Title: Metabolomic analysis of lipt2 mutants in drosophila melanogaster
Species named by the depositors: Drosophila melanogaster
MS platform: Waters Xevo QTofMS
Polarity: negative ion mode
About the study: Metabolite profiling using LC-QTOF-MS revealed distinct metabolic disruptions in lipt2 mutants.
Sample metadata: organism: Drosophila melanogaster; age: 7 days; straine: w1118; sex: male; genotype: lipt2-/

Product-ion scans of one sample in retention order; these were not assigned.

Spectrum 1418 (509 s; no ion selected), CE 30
59.016 : 100%; 87.011 : 23%; 102.960 : 31%; 108.900 : 32%; 116.966 : 31%; 127.004 : 39%; 141.014 : 34%; 156.987 : 33%; 162.827 : 24%; 217.004 : 32%

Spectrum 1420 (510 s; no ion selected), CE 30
59.014 : 100%; 71.017 : 26%; 82.069 : 23%; 92.926 : 27%; 96.023 : 23%; 108.907 : 35%; 110.900 : 31%; 141.007 : 23%; 156.991 : 38%; 217.004 : 45%

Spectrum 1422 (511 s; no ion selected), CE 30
59.017 : 100%; 92.931 : 19%; 108.897 : 35%; 110.901 : 19%; 116.928 : 19%; 116.971 : 31%; 127.002 : 31%; 141.022 : 29%; 156.990 : 55%; 174.994 : 19%

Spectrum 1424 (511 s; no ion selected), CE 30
59.015 : 100%; 92.925 : 38%; 94.924 : 25%; 96.015 : 34%; 110.905 : 25%; 116.925 : 27%; 126.998 : 29%; 141.015 : 54%; 156.980 : 42%; 216.999 : 42%

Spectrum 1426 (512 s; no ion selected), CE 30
59.014 : 100%; 70.945 : 26%; 87.045 : 17%; 92.927 : 22%; 96.020 : 26%; 102.951 : 22%; 108.904 : 26%; 116.975 : 19%; 141.019 : 35%; 160.847 : 26%

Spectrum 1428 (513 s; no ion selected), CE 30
59.016 : 100%; 81.034 : 44%; 82.065 : 38%; 92.932 : 44%; 94.924 : 49%; 96.022 : 44%; 96.958 : 44%; 100.933 : 38%; 118.928 : 38%; 141.016 : 69%

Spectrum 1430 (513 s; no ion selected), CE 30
59.015 : 100%; 92.925 : 34%; 96.022 : 32%; 100.932 : 38%; 108.900 : 38%; 110.899 : 27%; 126.999 : 27%; 141.019 : 64%; 156.994 : 36%; 160.849 : 43%

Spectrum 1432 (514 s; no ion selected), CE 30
59.014 : 100%; 92.931 : 22%; 94.920 : 14%; 96.022 : 22%; 112.987 : 22%; 125.056 : 22%; 126.996 : 16%; 141.013 : 30%; 156.982 : 30%; 160.843 : 16%

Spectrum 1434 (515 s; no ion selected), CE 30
59.015 : 100%; 92.928 : 30%; 94.932 : 21%; 96.019 : 30%; 100.924 : 21%; 102.963 : 21%; 108.902 : 34%; 134.952 : 21%; 141.016 : 34%; 156.992 : 38%

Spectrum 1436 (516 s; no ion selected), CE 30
59.016 : 100%; 82.066 : 15%; 92.925 : 30%; 94.927 : 30%; 108.897 : 15%; 125.059 : 22%; 141.017 : 56%; 156.988 : 48%; 160.845 : 22%; 216.994 : 26%

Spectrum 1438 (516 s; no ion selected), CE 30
59.014 : 100%; 92.928 : 30%; 94.930 : 30%; 108.904 : 40%; 110.909 : 30%; 116.970 : 20%; 125.064 : 29%; 141.015 : 50%; 156.996 : 35%; 217.010 : 45%

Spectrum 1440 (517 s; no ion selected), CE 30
59.015 : 100%; 92.926 : 59%; 94.928 : 41%; 96.027 : 29%; 108.903 : 53%; 116.973 : 27%; 125.061 : 35%; 141.017 : 84%; 162.840 : 28%; 216.997 : 29%
